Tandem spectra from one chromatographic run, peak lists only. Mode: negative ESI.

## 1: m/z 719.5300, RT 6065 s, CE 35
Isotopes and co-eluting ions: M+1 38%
659.571 <1.000>

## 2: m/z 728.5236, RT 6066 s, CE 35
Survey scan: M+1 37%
279.267 <1.000>; 466.425 <0.152>; 281.318 <0.109>; 267.240 <0.070>; 448.377 <0.024>

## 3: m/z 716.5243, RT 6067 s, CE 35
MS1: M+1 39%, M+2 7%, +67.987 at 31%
281.259 <1.000>; 253.279 <0.637>; 283.299 <0.272>; 480.387 <0.130>; 452.226 <0.129>; 699.802 <0.117>; 461.479 <0.091>; 700.828 <0.061>;
450.391 <0.060>; 698.858 <0.059>; 478.421 <0.050>; 462.421 <0.047>; 669.703 <0.045>; 449.367 <0.037>; 671.470 <0.035>; 463.494 <0.031>;
467.473 <0.029>; 683.760 <0.027>; 446.988 <0.024>; 465.540 <0.024>; 663.701 <0.023>

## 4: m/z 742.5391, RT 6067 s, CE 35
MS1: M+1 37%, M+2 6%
281.310 <1.000>; 279.320 <0.211>; 478.363 <0.116>; 479.300 <0.103>; 307.207 <0.036>; 480.411 <0.031>

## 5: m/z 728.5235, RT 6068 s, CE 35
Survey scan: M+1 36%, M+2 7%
279.262 <1.000>; 466.349 <0.139>; 281.248 <0.121>; 267.288 <0.068>; 282.287 <0.058>; 476.367 <0.021>

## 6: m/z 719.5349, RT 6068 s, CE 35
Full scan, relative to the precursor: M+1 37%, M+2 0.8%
659.612 <1.000>; 660.586 <0.107>

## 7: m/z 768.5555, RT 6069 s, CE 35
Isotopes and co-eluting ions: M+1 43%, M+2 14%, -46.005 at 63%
305.284 <1.000>; 283.313 <0.262>; 307.362 <0.249>; 700.593 <0.195>; 281.310 <0.167>; 480.403 <0.140>; 279.305 <0.039>; 478.307 <0.033>;
309.349 <0.023>; 504.500 <0.022>; 750.877 <0.022>

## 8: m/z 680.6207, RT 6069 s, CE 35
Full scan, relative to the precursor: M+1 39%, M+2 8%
634.628 <1.000>; 662.618 <0.022>

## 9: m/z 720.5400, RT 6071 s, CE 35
659.605 <1.000>; 660.682 <0.104>

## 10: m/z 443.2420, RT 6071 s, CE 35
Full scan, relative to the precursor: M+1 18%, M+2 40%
387.468 <1.000>; 389.372 <0.221>; 353.401 <0.207>; 398.909 <0.204>; 424.511 <0.165>; 425.322 <0.147>; 407.340 <0.139>; 355.281 <0.102>;
388.420 <0.063>; 396.321 <0.057>; 225.239 <0.056>; 415.256 <0.054>; 382.316 <0.054>; 299.245 <0.051>; 397.280 <0.043>; 313.278 <0.042>;
339.325 <0.040>; 334.952 <0.040>; 363.287 <0.038>; 400.442 <0.036>; 175.181 <0.033>; 409.179 <0.033>; 380.946 <0.028>; 277.284 <0.027>;
370.782 <0.024>; 253.233 <0.022>

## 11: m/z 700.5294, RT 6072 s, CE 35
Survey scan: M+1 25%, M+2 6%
281.314 <1.000>; 436.341 <0.259>; 683.681 <0.095>; 685.642 <0.077>; 418.450 <0.063>; 447.326 <0.044>; 279.275 <0.029>; 255.311 <0.026>

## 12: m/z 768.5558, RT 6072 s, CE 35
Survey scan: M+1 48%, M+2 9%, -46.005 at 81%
305.315 <1.000>; 283.326 <0.413>; 307.330 <0.370>; 480.299 <0.172>; 700.508 <0.138>; 502.370 <0.034>; 279.092 <0.032>; 478.431 <0.025>;
331.168 <0.022>

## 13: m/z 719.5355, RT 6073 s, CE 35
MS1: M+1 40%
659.593 <1.000>; 660.704 <0.149>

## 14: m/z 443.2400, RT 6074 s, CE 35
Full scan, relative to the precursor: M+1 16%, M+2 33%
387.342 <1.000>; 389.423 <0.352>; 407.354 <0.345>; 425.317 <0.234>; 353.372 <0.209>; 355.281 <0.115>; 399.393 <0.090>; 388.404 <0.079>;
337.240 <0.078>; 331.325 <0.069>; 424.427 <0.066>; 398.486 <0.059>; 335.373 <0.058>; 253.260 <0.049>; 397.465 <0.045>; 427.371 <0.044>;
191.147 <0.038>; 255.247 <0.038>; 260.243 <0.037>; 355.922 <0.035>; 319.350 <0.034>; 151.099 <0.034>; 297.159 <0.033>; 187.018 <0.031>;
339.304 <0.029>; 315.248 <0.029>; 269.155 <0.026>; 342.776 <0.024>; 329.367 <0.022>; 275.272 <0.022>; 352.761 <0.022>; 415.406 <0.021>;
385.344 <0.021>; 362.385 <0.021>; 243.225 <0.021>; 211.154 <0.021>

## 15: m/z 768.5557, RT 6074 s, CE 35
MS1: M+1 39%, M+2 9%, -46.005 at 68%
305.368 <1.000>; 700.531 <0.223>; 480.355 <0.195>; 281.353 <0.138>; 478.531 <0.038>; 462.288 <0.026>; 279.205 <0.026>

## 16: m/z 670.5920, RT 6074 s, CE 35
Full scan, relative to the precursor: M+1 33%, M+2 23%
624.553 <1.000>; 623.485 <0.956>; 652.636 <0.620>; 654.049 <0.496>; 598.631 <0.444>; 616.479 <0.324>; 311.974 <0.304>; 634.442 <0.226>;
472.500 <0.200>; 443.704 <0.173>; 534.221 <0.152>; 540.474 <0.145>; 296.973 <0.136>; 651.594 <0.132>; 418.466 <0.130>; 405.396 <0.105>;
388.260 <0.096>; 341.393 <0.096>; 625.914 <0.088>; 391.212 <0.076>; 553.398 <0.066>; 635.642 <0.066>; 610.805 <0.064>; 302.876 <0.063>;
378.373 <0.063>; 525.974 <0.057>; 460.337 <0.050>; 654.808 <0.048>; 499.163 <0.044>; 424.233 <0.043>; 332.268 <0.034>; 416.243 <0.031>;
463.874 <0.027>

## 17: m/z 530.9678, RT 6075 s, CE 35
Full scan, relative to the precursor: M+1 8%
281.039 <1.000>; 331.036 <0.902>; 480.434 <0.671>; 380.956 <0.435>; 269.112 <0.414>; 513.196 <0.390>; 218.995 <0.205>; 169.031 <0.153>;
471.447 <0.151>; 486.226 <0.133>; 494.573 <0.122>; 282.026 <0.116>; 472.573 <0.101>; 332.012 <0.093>; 492.914 <0.083>; 513.799 <0.065>;
230.864 <0.058>; 487.154 <0.047>; 242.934 <0.045>; 473.307 <0.043>; 255.088 <0.043>; 470.490 <0.042>; 484.011 <0.040>; 496.486 <0.039>;
349.275 <0.038>; 467.415 <0.035>; 227.069 <0.033>; 385.833 <0.033>; 325.019 <0.033>; 475.960 <0.033>; 439.325 <0.032>; 299.267 <0.031>;
451.713 <0.031>; 495.510 <0.028>; 285.088 <0.027>; 326.283 <0.027>

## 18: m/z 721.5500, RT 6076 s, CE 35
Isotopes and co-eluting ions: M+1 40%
661.605 <1.000>; 660.664 <0.854>; 660.061 <0.196>

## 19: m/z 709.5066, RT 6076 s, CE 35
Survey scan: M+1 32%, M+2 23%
659.593 <1.000>; 387.474 <0.072>; 648.525 <0.034>

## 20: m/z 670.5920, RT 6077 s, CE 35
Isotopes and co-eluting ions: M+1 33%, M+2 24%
634.138 <1.000>; 623.723 <0.615>; 652.640 <0.542>; 624.769 <0.419>; 632.302 <0.371>; 627.787 <0.241>; 497.243 <0.232>; 510.377 <0.215>;
464.559 <0.198>; 614.375 <0.167>; 651.577 <0.165>; 534.606 <0.162>; 472.296 <0.159>; 504.924 <0.144>; 598.395 <0.131>; 626.282 <0.126>;
322.250 <0.113>; 574.500 <0.110>; 540.364 <0.105>; 539.460 <0.103>; 634.861 <0.102>; 392.092 <0.090>; 654.887 <0.089>; 387.837 <0.079>;
610.521 <0.079>; 416.371 <0.069>; 428.911 <0.068>; 343.184 <0.066>; 365.247 <0.065>; 602.114 <0.062>; 547.617 <0.058>; 473.399 <0.057>;
650.330 <0.051>; 454.151 <0.047>; 593.675 <0.047>; 569.297 <0.046>

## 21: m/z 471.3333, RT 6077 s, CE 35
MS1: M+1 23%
453.386 <1.000>; 411.343 <0.334>; 455.352 <0.205>; 427.379 <0.114>; 341.378 <0.084>; 243.220 <0.071>; 417.301 <0.068>; 157.031 <0.063>;
174.869 <0.061>; 424.992 <0.060>; 435.410 <0.057>; 443.398 <0.049>; 390.734 <0.048>; 408.285 <0.046>; 286.966 <0.046>; 415.468 <0.043>;
456.312 <0.041>; 305.126 <0.041>; 426.482 <0.039>; 148.943 <0.035>; 288.975 <0.034>; 241.142 <0.033>; 412.884 <0.031>; 226.201 <0.031>;
192.985 <0.031>; 384.684 <0.026>; 173.039 <0.026>; 325.681 <0.026>; 387.240 <0.023>; 263.248 <0.023>; 437.272 <0.023>; 349.411 <0.022>;
145.088 <0.020>

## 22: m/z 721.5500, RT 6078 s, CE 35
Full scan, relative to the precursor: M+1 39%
660.588 <1.000>; 661.628 <0.999>

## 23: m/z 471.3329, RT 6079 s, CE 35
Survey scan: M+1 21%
453.377 <1.000>; 427.380 <0.120>; 455.441 <0.078>; 456.450 <0.070>; 193.085 <0.069>; 415.482 <0.063>; 157.099 <0.060>; 174.831 <0.060>;
417.276 <0.059>; 454.743 <0.058>; 434.809 <0.056>; 452.355 <0.050>; 148.984 <0.044>; 343.301 <0.039>; 390.405 <0.031>; 397.238 <0.027>;
410.920 <0.026>; 339.115 <0.022>; 189.907 <0.021>; 383.307 <0.020>

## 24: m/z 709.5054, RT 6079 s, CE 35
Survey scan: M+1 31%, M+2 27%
659.604 <1.000>; 387.470 <0.054>; 648.426 <0.038>

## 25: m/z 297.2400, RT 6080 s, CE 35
253.261 <1.000>; 279.279 <0.297>; 251.260 <0.099>; 182.991 <0.070>; 184.043 <0.030>

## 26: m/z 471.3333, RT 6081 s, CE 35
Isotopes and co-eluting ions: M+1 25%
453.387 <1.000>; 452.723 <0.310>; 411.412 <0.185>; 427.332 <0.154>; 456.333 <0.127>; 455.389 <0.104>; 175.090 <0.091>; 435.230 <0.076>;
156.939 <0.075>; 193.068 <0.063>; 417.183 <0.062>; 149.020 <0.062>; 227.289 <0.053>; 399.362 <0.052>; 261.229 <0.047>; 243.180 <0.037>;
283.153 <0.024>; 412.314 <0.020>

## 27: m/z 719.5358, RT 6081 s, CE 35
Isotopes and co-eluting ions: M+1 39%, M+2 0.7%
661.627 <1.000>; 660.624 <0.854>; 659.756 <0.104>

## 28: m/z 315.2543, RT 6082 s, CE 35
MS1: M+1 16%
253.281 <1.000>; 297.295 <0.662>

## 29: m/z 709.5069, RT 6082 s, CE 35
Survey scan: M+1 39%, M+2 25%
659.641 <1.000>; 387.338 <0.080>; 648.523 <0.027>

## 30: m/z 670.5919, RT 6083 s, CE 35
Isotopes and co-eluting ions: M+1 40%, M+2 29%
623.593 <1.000>; 652.452 <0.649>; 624.933 <0.616>; 634.399 <0.417>; 632.467 <0.347>; 602.857 <0.339>; 387.416 <0.330>; 388.206 <0.312>;
542.857 <0.296>; 330.059 <0.231>; 580.422 <0.184>; 473.263 <0.158>; 620.983 <0.146>; 628.517 <0.135>; 412.473 <0.133>; 626.638 <0.127>;
422.508 <0.112>; 653.782 <0.099>; 389.389 <0.093>; 596.392 <0.091>; 430.210 <0.091>; 568.515 <0.089>; 581.332 <0.078>; 527.777 <0.070>;
554.493 <0.068>; 590.326 <0.068>; 315.345 <0.067>; 292.259 <0.060>; 576.603 <0.060>; 433.148 <0.059>; 655.193 <0.052>; 453.346 <0.050>;
550.171 <0.049>; 469.073 <0.049>; 463.719 <0.049>; 610.451 <0.044>

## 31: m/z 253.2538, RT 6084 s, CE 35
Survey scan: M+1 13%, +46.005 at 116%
225.270 <1.000>; 235.198 <0.214>; 211.248 <0.026>

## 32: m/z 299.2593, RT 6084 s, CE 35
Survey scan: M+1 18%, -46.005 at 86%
254.285 <1.000>; 255.278 <0.445>; 253.236 <0.368>; 281.308 <0.311>; 227.162 <0.213>; 280.247 <0.184>; 252.218 <0.145>; 283.202 <0.087>;
88.969 <0.066>; 211.270 <0.044>; 185.138 <0.032>; 186.062 <0.031>; 237.210 <0.024>; 263.306 <0.023>; 184.062 <0.022>

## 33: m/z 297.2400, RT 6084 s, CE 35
253.237 <1.000>; 279.263 <0.173>; 183.022 <0.090>; 183.981 <0.055>

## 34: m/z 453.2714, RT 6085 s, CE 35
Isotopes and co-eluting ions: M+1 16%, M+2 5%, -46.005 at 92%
407.416 <1.000>; 435.403 <0.059>; 434.683 <0.026>; 391.463 <0.022>

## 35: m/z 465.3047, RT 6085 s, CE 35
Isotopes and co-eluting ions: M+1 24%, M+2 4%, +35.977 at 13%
447.262 <1.000>; 448.404 <0.363>; 449.290 <0.317>; 450.358 <0.104>; 421.490 <0.090>; 403.294 <0.069>; 426.303 <0.042>; 211.139 <0.033>;
335.002 <0.024>

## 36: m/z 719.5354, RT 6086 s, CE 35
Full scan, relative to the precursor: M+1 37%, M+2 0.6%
659.577 <1.000>

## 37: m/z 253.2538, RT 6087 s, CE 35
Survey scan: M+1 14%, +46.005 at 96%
237.196 <1.000>; 225.279 <0.484>; 235.252 <0.129>; 209.261 <0.038>; 196.845 <0.034>

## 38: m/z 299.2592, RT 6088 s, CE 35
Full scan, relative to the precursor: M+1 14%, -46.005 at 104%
254.311 <1.000>; 227.197 <0.538>; 253.315 <0.423>; 281.268 <0.333>; 88.977 <0.229>; 280.320 <0.108>; 283.242 <0.061>; 263.238 <0.055>;
185.113 <0.038>; 237.211 <0.038>; 183.965 <0.032>; 239.198 <0.032>; 186.044 <0.027>; 251.743 <0.024>; 213.102 <0.022>; 183.011 <0.021>

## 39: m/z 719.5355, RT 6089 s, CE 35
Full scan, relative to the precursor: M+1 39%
659.592 <1.000>

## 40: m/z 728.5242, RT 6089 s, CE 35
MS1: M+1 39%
279.263 <1.000>; 269.322 <0.328>; 466.464 <0.161>; 281.234 <0.100>

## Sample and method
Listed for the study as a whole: food metagenome, blank sample
MS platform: LTQ-FT (Thermo Fisher Scientific)
Run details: food: Cheeses (processed); organism: food metagenome
Data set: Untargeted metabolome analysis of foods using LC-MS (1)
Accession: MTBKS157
